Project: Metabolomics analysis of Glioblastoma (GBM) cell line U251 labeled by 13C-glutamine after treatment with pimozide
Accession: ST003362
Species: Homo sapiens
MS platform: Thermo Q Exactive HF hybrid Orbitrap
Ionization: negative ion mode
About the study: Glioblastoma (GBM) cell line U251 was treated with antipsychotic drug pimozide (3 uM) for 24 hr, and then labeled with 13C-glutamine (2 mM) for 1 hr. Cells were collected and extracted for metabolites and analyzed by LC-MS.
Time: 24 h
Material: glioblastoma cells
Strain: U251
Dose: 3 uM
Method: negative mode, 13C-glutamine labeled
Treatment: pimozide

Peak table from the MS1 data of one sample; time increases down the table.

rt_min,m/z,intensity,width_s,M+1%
10.85,297.026,4.5e5,7,-
10.85,246.990,1.9e5,57,-
10.89,342.087,2.2e5,4,-
10.89,332.058,3.0e5,4,-
10.90,175.061,1.9e5,11,-
10.92,181.051,2.7e5,4,12
10.96,60.016,3.8e5,27,-
10.97,288.908,2.1e5,57,-
11.01,217.003,4.4e5,53,9
11.01,286.911,3.5e5,58,-
11.03,174.956,7.8e5,59,-
11.06,210.931,7.3e5,61,-
11.10,208.934,1.4e6,63,-
11.10,259.130,4.6e5,4,13
11.14,60.016,3.7e5,6,-
11.17,202.987,1.6e6,55,-
11.20,61.017,2.2e5,122,-
11.21,168.836,2.1e5,58,-
11.22,144.999,2.6e5,47,-
11.23,170.833,3.1e5,59,-
11.23,160.976,3.0e5,49,-
11.23,159.979,2.3e5,48,-
11.25,61.017,2.1e5,12,-
11.26,203.022,2.5e5,50,-
11.27,60.016,4.0e5,58,-
11.27,158.978,1.7e6,54,-
11.32,169.995,2.0e5,51,-
11.40,61.988,1.3e6,122,-
11.41,202.027,3.0e5,48,-
11.41,130.957,2.3e5,67,-
11.48,189.077,3.6e5,4,-
11.69,145.051,1.5e6,6,7
11.88,157.087,1.8e5,6,-
11.88,201.076,1.9e5,7,-
11.89,198.041,2.1e5,4,7
11.96,218.103,6.4e5,5,-
12.00,121.029,1.7e6,8,8
12.13,218.103,9.0e5,7,-
12.16,72.993,3.0e5,54,-
12.22,159.066,5.0e5,8,9
